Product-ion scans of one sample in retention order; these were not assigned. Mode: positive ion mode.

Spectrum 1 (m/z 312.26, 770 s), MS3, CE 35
152.9485(6); 156.1856(7); 157.1469(29); 180.6338(8); 181.2710(6)
183.0359(2); 199.1214(9); 225.1392(26); 240.3755(5); 241.2361(6)
248.3607(3); 249.2434(13); 255.1887(2); 266.2367(100); 267.2473(14)
268.3090(4); 284.2968(35); 294.1823(29); 295.3052(17)

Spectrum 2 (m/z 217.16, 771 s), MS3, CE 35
84.0278(9); 130.0726(100); 154.0642(7); 171.9956(4); 181.3810(2)
199.1392(6); 200.1401(4)

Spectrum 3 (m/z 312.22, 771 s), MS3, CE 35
155.8970(3); 157.0243(13); 158.0760(3); 175.1167(32); 234.2761(11)
235.2357(2); 252.1221(2); 277.1682(14); 294.1886(100); 295.2109(8)

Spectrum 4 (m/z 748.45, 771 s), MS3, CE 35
332.2658(3); 349.3265(3); 350.3102(3); 446.2149(7); 488.4568(5)
489.3648(4); 506.3936(100); 713.4435(3); 730.5405(12); 731.5185(12)

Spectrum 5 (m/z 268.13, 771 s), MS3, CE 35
112.0461(3); 191.2086(10); 208.1837(12); 209.1727(29); 223.1654(5)
226.1658(14); 233.5709(4); 240.1848(56); 250.0152(2); 251.1012(100)

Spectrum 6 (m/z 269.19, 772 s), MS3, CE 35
116.0886(19); 154.0660(31); 157.9914(2); 208.0064(11); 209.1939(2)
210.1070(4); 223.9722(8); 226.0365(80); 241.2574(52); 251.0903(17)
252.1235(100)

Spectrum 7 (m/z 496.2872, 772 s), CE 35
156.0910(26); 185.1315(6); 213.0618(26); 220.0569(5); 221.0776(9)
248.0711(38); 249.0866(58); 266.2012(53); 267.1783(99); 270.1427(4)
284.1541(66); 323.2269(6); 341.1738(58); 359.1998(2); 397.3596(11)
407.2511(18); 433.4291(3); 450.3177(31); 451.3370(4); 460.5040(5)
461.3303(13); 478.2679(100); 479.4007(21); 487.1913(6)

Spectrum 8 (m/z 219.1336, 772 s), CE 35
71.9989(10); 120.0140(7); 190.8802(3); 201.0368(100)

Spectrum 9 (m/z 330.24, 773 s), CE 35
130.0645(3); 153.1120(5); 154.0938(5); 169.0499(2); 187.1625(2)
199.1539(7); 215.0252(14); 216.0638(3); 217.1438(58); 243.1211(31)
266.2735(4); 284.2446(2); 294.2513(3); 295.3520(8); 312.2358(100)
320.7849(21)

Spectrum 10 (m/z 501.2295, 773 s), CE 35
227.0802(3); 244.1075(100); 483.1536(71); 484.3443(5)

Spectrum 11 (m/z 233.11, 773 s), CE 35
71.8853(100); 133.9440(34); 158.0483(6); 215.1127(31)

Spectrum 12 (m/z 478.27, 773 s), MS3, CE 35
231.2478(2); 237.1110(4); 259.4155(3); 323.5050(4); 332.3231(6)
341.2609(8); 348.1411(12); 350.0322(4); 362.2650(2); 365.3247(9)
393.1397(5); 407.2418(26); 413.9777(2); 417.3280(2); 433.1645(9)
434.3785(13); 450.3843(100); 460.4022(37); 461.4003(15); 462.5208(4)

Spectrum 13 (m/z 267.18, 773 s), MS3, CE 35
249.1865(100)

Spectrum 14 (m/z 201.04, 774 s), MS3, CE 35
71.9680(100); 129.9431(78); 173.0736(6)

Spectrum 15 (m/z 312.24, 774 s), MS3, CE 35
153.0678(4); 156.1210(14); 157.0497(19); 181.1740(10); 195.1992(2)
199.1377(3); 223.1847(3); 225.2446(18); 240.9664(3); 248.2778(2)
249.2192(13); 266.2922(100); 267.3107(6); 284.1544(47); 294.2909(25)
295.4172(11); 298.1392(3)

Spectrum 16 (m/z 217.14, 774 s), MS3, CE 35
83.9676(9); 130.0316(100); 172.0625(14); 199.2179(10); 200.1138(2)

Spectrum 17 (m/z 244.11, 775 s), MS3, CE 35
129.8479(12); 147.0035(91); 197.9317(4); 226.3820(14); 227.0635(100)

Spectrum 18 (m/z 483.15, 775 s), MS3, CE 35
146.7893(5); 227.3275(2); 244.1817(100); 336.9662(3); 465.2383(6)
466.3385(4)

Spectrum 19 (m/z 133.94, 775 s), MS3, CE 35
88.0451(26); 115.9456(100)

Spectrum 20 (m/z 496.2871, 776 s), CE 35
156.0278(29); 176.1793(2); 185.0840(7); 213.1070(30); 220.2020(11)
221.2289(8); 248.1459(40); 249.1989(58); 266.1132(54); 267.2131(92)
270.2424(3); 284.1433(75); 305.1247(4); 323.2904(6); 341.2037(66)
397.3329(17); 407.3705(10); 433.3496(7); 450.3235(32); 451.2474(4)
460.1803(2); 461.4099(14); 478.2865(100); 479.3682(28)

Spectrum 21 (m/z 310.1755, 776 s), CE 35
128.9681(100); 147.1396(6); 247.0813(8); 275.1844(5); 292.2781(57)
293.1918(92); 301.2410(3)

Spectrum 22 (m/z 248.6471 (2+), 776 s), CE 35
156.0741(3); 185.0327(43); 213.0190(100); 220.0995(5); 221.0130(5)
239.9294(9); 266.1194(28); 267.2303(69); 284.1112(96); 397.2531(56)

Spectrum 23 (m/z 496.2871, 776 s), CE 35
156.0741(27); 156.9562(5); 185.1749(9); 213.0421(22); 214.1487(7)
220.1103(5); 221.1070(9); 248.0623(23); 249.1090(51); 250.2316(16)
266.0910(37); 267.1166(100); 268.1613(28); 284.0833(53); 285.2045(22)
341.1644(51); 342.2551(27); 397.2632(11); 407.2516(7); 408.2379(5)
450.3652(18); 451.4266(20); 461.3676(8); 462.3623(9); 478.2782(50)
479.2945(68); 480.2649(14); 488.0549(4)

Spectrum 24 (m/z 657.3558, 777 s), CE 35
214.9483(2); 226.1231(6); 244.2313(27); 269.0490(3); 285.2503(2)
286.1799(4); 303.2292(5); 310.2523(5); 315.0088(6); 354.2571(5)
355.2640(5); 372.2497(5); 386.2230(2); 396.2857(4); 397.2455(3)
414.2815(24); 443.3288(100); 558.3694(4); 578.4929(4); 621.4055(2)
622.4995(3); 638.8314(11); 639.5047(25); 640.5480(15)

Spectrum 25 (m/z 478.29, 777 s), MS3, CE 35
213.1512(4); 220.4330(6); 237.2263(8); 238.0090(2); 248.3072(4)
259.3485(3); 266.2016(9); 296.1981(3); 323.4514(6); 348.1882(9)
350.4006(4); 365.5637(3); 367.2996(6); 378.2618(3); 393.1389(6)
407.2613(31); 433.3146(19); 434.3863(20); 450.3899(100); 460.3962(35)
461.3805(8)

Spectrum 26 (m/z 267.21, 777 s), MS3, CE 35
249.0994(100)

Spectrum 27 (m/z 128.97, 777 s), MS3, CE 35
83.9605(100); 100.9916(10); 110.9844(5)

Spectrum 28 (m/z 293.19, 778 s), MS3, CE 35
84.0071(34); 84.8396(2); 102.0632(10); 135.9326(8); 144.3609(2)
152.2086(4); 165.3591(6); 182.0733(28); 233.6058(4); 236.8782(3)
247.0635(9); 265.3026(9); 276.1715(100); 284.0767(7)

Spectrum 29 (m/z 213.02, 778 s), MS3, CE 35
185.0840(100)

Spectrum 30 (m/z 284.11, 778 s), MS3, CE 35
248.1630(3); 249.0165(6); 266.1163(54); 267.1183(100)

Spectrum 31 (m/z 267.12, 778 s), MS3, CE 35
249.2157(100)

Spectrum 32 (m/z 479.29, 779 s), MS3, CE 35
219.9702(4); 221.1477(5); 238.0087(6); 248.0404(3); 249.2122(22)
267.1642(42); 305.4964(5); 306.4841(9); 324.3699(8); 333.0681(5)
348.3986(7); 351.2725(6); 363.8777(6); 365.6954(5); 366.3118(3)
383.3668(6); 386.2758(4); 390.6830(5); 408.2989(40); 433.4638(3)
434.4383(8); 435.3228(16); 443.0000(4); 450.3968(4); 451.3806(100)
461.4351(35); 462.4594(14); 463.4493(3)

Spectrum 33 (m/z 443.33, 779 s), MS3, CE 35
147.0420(3); 199.9336(5); 209.0777(3); 226.1817(25); 244.1559(100)
408.3463(10); 426.3394(11)

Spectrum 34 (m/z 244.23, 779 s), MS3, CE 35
84.0666(8); 115.8321(5); 129.1949(9); 147.1114(17); 166.9366(4)
180.8869(15); 209.1196(14); 226.0259(100); 227.2516(6)

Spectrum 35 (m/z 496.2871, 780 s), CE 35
156.0875(28); 176.1091(3); 185.0629(7); 212.9897(24); 220.1327(11)
221.1310(10); 248.0861(45); 249.0726(62); 266.2143(55); 267.1832(96)
270.0879(4); 284.1823(69); 294.2162(4); 305.1517(2); 323.3997(6)
341.2034(68); 359.2746(3); 397.2612(17); 407.2109(11); 433.2775(4)
450.3673(31); 451.4220(4); 460.5178(3); 461.3194(14); 478.2599(100)
479.3936(27)

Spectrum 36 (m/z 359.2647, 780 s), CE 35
128.9568(19); 129.9529(23); 146.9715(100); 157.0458(4); 175.1152(17)
185.0557(18); 212.9335(30); 245.1769(2); 246.2216(12); 260.2766(11)
323.6652(4); 324.2897(32); 341.2078(19); 342.2871(15); 349.6658(2)

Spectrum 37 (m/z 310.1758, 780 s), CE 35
128.9710(93); 147.0197(6); 247.1584(7); 275.1999(5); 292.1865(48)
293.1562(100); 300.7788(15); 301.8844(2)

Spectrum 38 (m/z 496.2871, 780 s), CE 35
155.9978(27); 157.0736(6); 213.0477(20); 214.1904(8); 220.1022(10)
221.1404(10); 248.0487(39); 249.0825(60); 250.1780(26); 266.1701(36)
267.1508(100); 268.1779(35); 270.1485(6); 284.1140(54); 285.1824(21)
341.1687(46); 342.2063(23); 397.3302(5); 398.3243(8); 407.2936(7)
408.3492(7); 450.3058(18); 451.3218(26); 461.4294(8); 462.3493(8)
478.3286(58); 479.3014(77); 480.3753(27)

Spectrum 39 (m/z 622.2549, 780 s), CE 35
270.9913(4); 288.3376(2); 289.0705(4); 306.7379(6); 324.2994(13)
325.0372(100); 342.8632(12); 450.8719(3); 486.8973(77); 504.9160(10)
538.3898(3); 568.3023(6); 585.3393(6); 586.4031(3); 603.3316(11)
604.3887(21); 612.7761(2)

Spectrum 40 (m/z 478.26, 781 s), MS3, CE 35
185.1675(2); 209.2951(4); 220.0724(3); 221.0654(7); 224.8884(3)
237.7504(4); 259.2857(7); 266.0940(4); 305.1491(6); 306.2676(2)
323.3522(10); 332.4768(2); 341.3451(8); 348.2342(3); 365.3712(2)
379.4681(3); 388.8362(8); 393.3165(10); 407.2687(25); 412.3596(5)
433.2966(9); 434.3270(24); 442.4036(5); 450.2947(100); 460.3094(30)
461.1642(13)

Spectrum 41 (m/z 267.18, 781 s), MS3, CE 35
249.0815(100)

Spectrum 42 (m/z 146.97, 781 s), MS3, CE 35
129.0395(14); 130.0276(100)

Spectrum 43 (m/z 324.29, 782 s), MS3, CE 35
177.9807(3); 195.2000(100); 207.4703(6); 221.1125(7); 251.7525(5)
252.3663(21); 263.0549(3); 264.1643(78); 280.2165(11); 290.0741(4)
306.3621(83); 307.2202(20)

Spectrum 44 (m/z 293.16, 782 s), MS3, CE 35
83.8832(39); 127.7087(8); 129.7784(7); 136.0795(4); 165.0968(4)
169.8034(14); 181.9292(12); 230.3584(11); 232.1677(3); 236.8285(5)
247.3281(3); 263.5266(5); 265.1282(25); 275.1189(23); 276.1924(100)
282.2444(5)

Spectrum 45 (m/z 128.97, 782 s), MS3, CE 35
84.0321(100); 100.9573(8); 110.7992(6)

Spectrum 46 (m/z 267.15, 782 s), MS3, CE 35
221.1600(2); 249.1679(100); 250.2274(6)

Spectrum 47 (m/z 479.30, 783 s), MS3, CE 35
181.1177(8); 236.4817(4); 237.1466(4); 237.9227(10); 249.3027(11)
267.0303(36); 268.0636(13); 306.2210(4); 315.4445(13); 339.0680(2)
342.1518(10); 345.1085(6); 351.4018(3); 362.2179(11); 380.3464(3)
392.2697(5); 399.9757(9); 407.6715(11); 408.4537(19); 423.3082(4)
435.5228(5); 451.3147(100); 461.5367(25); 462.3743(16)

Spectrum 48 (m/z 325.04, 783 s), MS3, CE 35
127.1401(4); 145.0001(33); 162.8941(100); 169.0063(13); 229.6112(4)
289.1619(21); 307.2986(7)

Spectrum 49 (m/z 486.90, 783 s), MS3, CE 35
307.1248(17); 324.9718(100); 444.8662(9)

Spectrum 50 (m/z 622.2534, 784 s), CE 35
271.0047(3); 288.8968(7); 324.2386(8); 324.8979(100); 342.8544(12)
451.0679(2); 486.2750(10); 486.9863(60); 504.8732(11); 568.3585(2)
603.2812(4); 604.3732(8)

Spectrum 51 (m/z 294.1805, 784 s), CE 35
129.0701(34); 146.9827(8); 231.1164(24); 259.1490(7); 276.1599(100)
277.2393(23)

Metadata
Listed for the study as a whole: food metagenome, blank sample
MS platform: LTQ-FT (Thermo Fisher Scientific)
Sample: food: Natto; organism: food metagenome
Study: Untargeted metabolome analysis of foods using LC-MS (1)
